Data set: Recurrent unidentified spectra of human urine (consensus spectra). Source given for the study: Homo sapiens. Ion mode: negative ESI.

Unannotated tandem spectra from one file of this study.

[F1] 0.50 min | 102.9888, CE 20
{74.9937, 100} {58.9988, 4}

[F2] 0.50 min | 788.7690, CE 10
{468.8961, 100} {484.8702, 94} {552.8577, 86} {400.9087, 60} {316.9472, 52} {248.9597, 44} {332.9212, 40} {536.8837, 36} {112.9845, 34} {384.9347, 32} {620.8451, 27} {568.8319, 20} {416.8827, 19} {500.8445, 17}

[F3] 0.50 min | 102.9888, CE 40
{74.9937, 100} {58.9987, 2}

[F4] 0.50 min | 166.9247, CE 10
{166.9243, 100} {138.9293, 74} {123.0449, 1}

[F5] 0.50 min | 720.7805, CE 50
{112.9836, 100} {158.9767, 8} {160.9742, 5} {159.9774, 4} {130.9817, 2}

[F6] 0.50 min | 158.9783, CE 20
{130.9832, 100} {118.9416, 60} {102.9883, 44} {131.9837, 6} {136.9522, 5} {103.9889, 3} {158.9782, 2}

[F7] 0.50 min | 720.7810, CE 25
{248.9591, 100} {112.9838, 100} {180.9714, 33} {316.9467, 23} {264.9330, 15} {226.9645, 9} {332.9207, 8} {228.9614, 6} {227.9658, 6} {294.9521, 4} {314.9311, 3} {296.9493, 3} {158.9768, 3} {295.9537, 3}

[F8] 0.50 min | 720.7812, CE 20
{248.9591, 100} {316.9467, 50} {112.9838, 48} {332.9207, 30} {264.9331, 22} {180.9714, 19} {400.9083, 9} {226.9645, 7} {384.9342, 6} {294.9522, 6} {348.8946, 4} {296.9494, 4} {295.9536, 4} {228.9614, 4}

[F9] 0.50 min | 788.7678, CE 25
{248.9589, 100} {112.9836, 72} {316.9464, 38} {180.9712, 26} {264.9328, 11} {332.9205, 10} {384.9341, 4} {314.9309, 4} {249.9623, 3} {226.9642, 3} {400.9084, 3}

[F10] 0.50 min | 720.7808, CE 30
{112.9838, 100} {248.9591, 38} {180.9714, 24} {226.9644, 6} {316.9468, 4} {228.9614, 4} {264.9326, 4} {158.9768, 3} {227.9658, 3}

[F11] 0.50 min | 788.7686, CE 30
{112.9836, 100} {248.9589, 61} {180.9712, 28} {316.9465, 11} {226.9643, 5} {264.9326, 4} {158.9766, 3} {314.9309, 3} {228.9612, 3} {227.9656, 2}

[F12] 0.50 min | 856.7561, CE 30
{248.9587, 100} {112.9834, 82} {316.9463, 43} {180.9710, 27} {332.9203, 7} {264.9327, 7} {384.9338, 7} {314.9308, 5} {249.9622, 3} {400.9081, 3} {226.9640, 2}

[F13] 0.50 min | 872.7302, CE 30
{112.9834, 100} {248.9587, 72} {180.9710, 28} {316.9463, 17} {264.9326, 9} {332.9204, 5} {314.9306, 3} {249.9622, 2}

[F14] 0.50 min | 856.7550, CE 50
{112.9832, 100} {180.9708, 6} {248.9587, 3}

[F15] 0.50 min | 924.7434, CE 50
{112.9831, 100} {180.9708, 11} {248.9585, 10} {246.9429, 2}

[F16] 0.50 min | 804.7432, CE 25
{248.9588, 100} {112.9836, 92} {180.9712, 30} {316.9463, 29} {264.9328, 25} {332.9204, 18} {348.8943, 3} {400.9080, 3} {314.9309, 3} {249.9622, 3} {196.9452, 3} {448.8902, 3} {312.0174, 2}

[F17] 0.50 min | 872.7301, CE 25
{248.9586, 100} {112.9834, 73} {316.9462, 45} {180.9710, 23} {332.9203, 19} {264.9326, 17} {384.9337, 7} {400.9077, 6} {314.9307, 4} {249.9621, 3} {348.8942, 3}

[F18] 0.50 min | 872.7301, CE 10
{552.8574, 100} {484.8700, 88} {112.9844, 88} {468.8959, 69} {636.8189, 67} {248.9596, 65} {568.8314, 63} {400.9085, 56} {316.9470, 39} {416.8825, 38} {620.8448, 38} {332.9211, 35} {264.9335, 25} {536.8836, 24}

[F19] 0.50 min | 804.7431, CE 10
{484.8700, 100} {568.8315, 58} {500.8440, 48} {416.8825, 46} {400.9085, 46} {332.9210, 44} {552.8575, 44} {248.9596, 35} {112.9844, 33} {468.8959, 31} {636.8189, 25} {316.9470, 24} {348.8950, 17} {264.9335, 16}

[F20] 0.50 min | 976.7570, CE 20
{452.9212, 100} {384.9337, 100} {316.9461, 98} {112.9835, 97} {248.9587, 95} {520.9087, 45} {468.8952, 44} {536.8828, 29} {400.9077, 29} {180.9710, 23} {332.9202, 12} {604.8705, 12} {588.8961, 12} {226.9641, 9}

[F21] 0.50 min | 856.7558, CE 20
{248.9588, 100} {316.9463, 100} {112.9834, 44} {384.9339, 38} {332.9203, 31} {400.9079, 25} {180.9710, 16} {264.9327, 12} {468.8956, 12} {452.9214, 10} {416.8819, 4} {317.9498, 4} {314.9309, 3} {484.8697, 3}

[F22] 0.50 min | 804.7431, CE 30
{112.9836, 100} {248.9588, 46} {180.9711, 23} {264.9327, 8} {316.9463, 7} {344.8941, 5} {412.8818, 4} {467.9742, 3} {360.8682, 2} {332.9204, 2} {312.0175, 2} {483.9486, 2} {128.9575, 2}

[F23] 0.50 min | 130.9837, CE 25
{102.9886, 100} {74.9936, 69} {86.9937, 6} {58.9987, 6}

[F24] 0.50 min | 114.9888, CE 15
{102.9886, 100} {86.9937, 10} {70.9988, 4} {58.9988, 2}

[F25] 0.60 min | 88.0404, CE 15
{88.0403, 100} {88.0122, 1}

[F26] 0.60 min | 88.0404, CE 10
{88.0403, 100} {88.0124, 1}

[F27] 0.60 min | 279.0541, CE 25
{279.0532, 100} {161.0263, 29} {135.0298, 11} {96.9695, 7} {99.0087, 5} {219.0319, 3} {61.0101, 2} {143.0157, 2} {101.0050, 2} {78.9590, 2} {147.0469, 1} {75.0086, 1} {201.0211, 1} {175.0546, 1}

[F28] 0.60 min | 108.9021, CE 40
{61.9881, 100} {81.9528, 51} {79.9571, 19} {63.9621, 13} {82.9607, 8} {81.0456, 4} {107.0371, 4} {52.0189, 4} {91.0185, 4} {67.0298, 2}

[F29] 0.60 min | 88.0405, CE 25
{88.0403, 100} {86.0245, 1}

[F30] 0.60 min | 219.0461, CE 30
{98.9558, 100} {96.9600, 83} {181.0717, 9} {71.0137, 4} {101.0243, 4} {59.0137, 3} {78.9589, 3} {104.0352, 3} {101.0049, 2}

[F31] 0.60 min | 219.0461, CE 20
{98.9558, 100} {96.9600, 77} {181.0717, 38} {219.0453, 5} {104.0352, 5} {139.0512, 4} {201.0511, 4} {147.0470, 3} {201.0880, 2} {101.0242, 2} {71.0136, 2} {183.0764, 2}

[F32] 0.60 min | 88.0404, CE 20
{88.0403, 100} {88.0122, 1}

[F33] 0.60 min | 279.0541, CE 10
{279.0532, 100} {96.9695, 4} {261.0554, 2}

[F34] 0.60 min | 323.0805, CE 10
{323.0795, 100} {120.0125, 1} {225.0075, 1} {116.0174, 1} {263.0583, 1}

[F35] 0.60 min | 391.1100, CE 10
{195.0504, 100} {196.0539, 5}

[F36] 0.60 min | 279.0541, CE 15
{279.0534, 100} {96.9695, 4} {161.0263, 1} {261.0554, 1} {135.0299, 1}

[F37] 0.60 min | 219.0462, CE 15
{98.9558, 100} {96.9600, 82} {181.0718, 41} {219.0453, 27} {201.0514, 7} {147.0470, 4} {104.0353, 3} {139.0512, 2}

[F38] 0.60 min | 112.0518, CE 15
{112.0515, 100} {68.0016, 1}

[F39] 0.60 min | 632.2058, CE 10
{632.2042, 100} {290.0877, 2}

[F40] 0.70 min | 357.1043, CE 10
{357.1038, 100} {135.0294, 1} {260.0889, 1}

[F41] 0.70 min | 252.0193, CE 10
{190.0180, 100} {252.0187, 31} {234.0080, 7}

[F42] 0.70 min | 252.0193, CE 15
{190.0180, 100} {252.0187, 7} {234.0080, 2}

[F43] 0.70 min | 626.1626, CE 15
{96.9600, 100} {626.1654, 4} {191.0198, 3}

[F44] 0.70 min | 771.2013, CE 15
{96.9600, 100} {388.0559, 43} {673.2313, 22} {480.1033, 6}

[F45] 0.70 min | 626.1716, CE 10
{626.1697, 100} {96.9590, 6} {405.0802, 5} {247.0816, 3} {96.9686, 2} {318.0589, 1} {193.0345, 1} {432.9527, 1} {163.0602, 1} {529.1278, 1} {220.0817, 1}

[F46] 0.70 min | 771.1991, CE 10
{388.0549, 100} {673.2305, 52} {96.9591, 39} {771.1984, 39} {480.1024, 21} {674.2337, 7} {389.0581, 6}

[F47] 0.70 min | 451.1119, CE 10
{451.1109, 100} {338.0519, 5}

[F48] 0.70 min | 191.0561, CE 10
{191.0560, 100} {85.0293, 1}

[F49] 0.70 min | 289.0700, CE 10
{289.0693, 100} {253.9287, 6} {271.1046, 6} {96.9692, 5} {272.0887, 5} {254.0779, 5} {230.0544, 4} {191.0556, 3} {271.0571, 3} {270.8481, 3} {213.0335, 3} {251.0767, 2} {210.0879, 2} {179.0455, 2}

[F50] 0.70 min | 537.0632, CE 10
{439.0856, 100} {194.9458, 38} {195.0503, 23} {439.8168, 16} {438.9965, 14} {537.0702, 14} {424.0492, 12} {440.0883, 10} {176.9350, 6} {341.0182, 5} {440.0026, 3} {193.0343, 2} {341.1087, 2}

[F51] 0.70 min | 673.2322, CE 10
{673.2306, 100} {290.0877, 2}

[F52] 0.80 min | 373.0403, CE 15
{373.0391, 100} {313.0182, 3} {96.9600, 1}

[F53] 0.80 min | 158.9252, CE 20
{158.9250, 100} {78.9587, 33}

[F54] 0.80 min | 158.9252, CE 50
{78.9586, 100}

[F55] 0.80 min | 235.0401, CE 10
{235.0396, 100}

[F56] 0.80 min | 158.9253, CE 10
{158.9252, 100} {78.9588, 2}

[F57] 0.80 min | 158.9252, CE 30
{78.9586, 100} {158.9251, 46}

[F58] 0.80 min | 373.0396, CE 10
{373.0388, 100} {96.9596, 1} {166.0174, 1}

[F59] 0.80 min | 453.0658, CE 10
{355.0880, 100} {356.0913, 10} {453.0639, 7} {96.9593, 2}

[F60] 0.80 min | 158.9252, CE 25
{158.9250, 100} {78.9586, 88}

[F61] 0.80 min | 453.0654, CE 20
{355.0876, 100} {193.0345, 16} {356.0909, 11} {96.9590, 5}

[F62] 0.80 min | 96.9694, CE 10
{78.9589, 100} {96.9691, 99}

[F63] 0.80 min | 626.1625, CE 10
{96.9600, 100} {626.1632, 28} {191.0198, 5}

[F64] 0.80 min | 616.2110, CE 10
{616.2093, 100} {290.0880, 2}

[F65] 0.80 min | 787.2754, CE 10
{787.2734, 100} {496.1779, 47} {689.2252, 10} {497.1812, 6} {690.2289, 2} {478.1681, 1}

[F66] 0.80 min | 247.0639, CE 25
{247.0633, 100} {145.0314, 35} {101.0051, 15} {228.9985, 12} {203.0369, 11} {157.0143, 2} {57.0345, 2} {229.9901, 2} {185.0263, 1} {159.0106, 1} {96.9599, 1} {145.0616, 1}

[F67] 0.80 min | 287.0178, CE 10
{189.0402, 100} {171.0296, 13} {287.0174, 6} {190.0436, 6} {268.8296, 3}

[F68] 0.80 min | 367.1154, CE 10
{367.1144, 100} {350.1469, 2} {349.8059, 2} {268.9829, 1} {269.0768, 1} {268.0751, 1}

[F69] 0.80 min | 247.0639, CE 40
{101.0051, 100} {145.0314, 46} {247.0633, 9} {57.0345, 4} {228.9986, 4} {203.0368, 4} {201.0038, 3} {145.0982, 3} {102.9470, 3} {127.0208, 2}

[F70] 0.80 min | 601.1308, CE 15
{96.9600, 100} {601.1349, 8} {224.0236, 3}

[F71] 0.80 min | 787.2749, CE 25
{214.0818, 100} {496.1773, 73} {478.1667, 39} {196.0712, 34} {290.0868, 25} {179.0543, 19} {497.1806, 10} {364.1238, 9} {398.1290, 8} {87.0070, 8} {89.0226, 8} {113.0339, 7} {787.2733, 6} {221.0651, 6}

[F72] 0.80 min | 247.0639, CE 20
{247.0634, 100} {145.0314, 10} {228.9986, 9} {203.0369, 5} {101.0051, 3} {157.0143, 2} {229.9900, 1} {196.0253, 1} {187.0726, 1} {145.0618, 1}

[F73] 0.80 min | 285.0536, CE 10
{285.0529, 100} {156.0100, 4} {154.0145, 2} {172.0726, 1} {113.0243, 1}

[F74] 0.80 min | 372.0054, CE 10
{372.0045, 100} {224.0236, 37} {246.0055, 29} {124.9913, 8} {96.9600, 4} {113.0243, 3} {161.0455, 3} {124.0072, 1} {271.9883, 1} {162.0489, 1} {326.1184, 1}

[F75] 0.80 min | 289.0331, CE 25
{191.0555, 100} {192.0589, 6} {211.0357, 6} {184.0724, 3} {228.0623, 2}

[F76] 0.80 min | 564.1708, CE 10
{564.1700, 100} {465.7931, 12} {466.8019, 9} {247.0815, 5} {209.0291, 4} {355.0876, 3} {163.0601, 2} {251.0512, 2} {193.0344, 1} {308.0969, 1} {236.0221, 1}

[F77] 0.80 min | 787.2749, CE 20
{496.1774, 100} {478.1668, 30} {214.0819, 29} {787.2730, 19} {497.1805, 13} {290.0869, 8} {179.0545, 7} {196.0713, 5} {398.1291, 4} {689.2250, 4} {479.1714, 4} {364.1239, 3}

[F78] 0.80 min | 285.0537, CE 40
{156.0100, 100} {88.0225, 3}

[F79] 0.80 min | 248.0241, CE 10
{248.0235, 100} {168.0665, 2} {96.9598, 1}

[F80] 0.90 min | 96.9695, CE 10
{96.9694, 100} {78.9590, 97}

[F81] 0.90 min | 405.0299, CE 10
{191.0195, 100} {405.0289, 96} {387.0188, 2} {192.0229, 2}

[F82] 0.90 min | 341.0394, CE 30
{153.0298, 100} {243.0618, 43} {183.0404, 13} {96.9688, 12} {154.0331, 6} {140.0345, 5} {241.9760, 4} {244.0654, 4} {78.9582, 3} {243.8632, 2}

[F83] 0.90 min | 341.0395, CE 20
{243.0618, 100} {153.0298, 24} {244.0654, 9} {96.9688, 7} {241.9761, 4} {183.0405, 3} {243.8630, 3}

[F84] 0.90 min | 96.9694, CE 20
{78.9588, 100} {96.9694, 19}

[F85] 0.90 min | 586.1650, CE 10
{191.0197, 100}

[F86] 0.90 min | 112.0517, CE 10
{112.0515, 100} {112.0142, 1}

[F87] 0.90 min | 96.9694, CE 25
{78.9588, 100}

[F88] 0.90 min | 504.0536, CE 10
{308.0983, 100} {406.0753, 72} {309.1019, 10} {407.0791, 7} {194.9458, 4} {405.0802, 3}

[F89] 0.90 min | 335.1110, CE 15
{89.0243, 100} {96.9600, 6} {245.0782, 3} {215.1151, 2}

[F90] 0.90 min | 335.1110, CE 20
{89.0243, 100} {96.9600, 8} {215.1151, 3}

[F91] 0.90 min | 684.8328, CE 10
{390.8997, 100} {292.9227, 92} {488.8765, 21} {194.9454, 9}
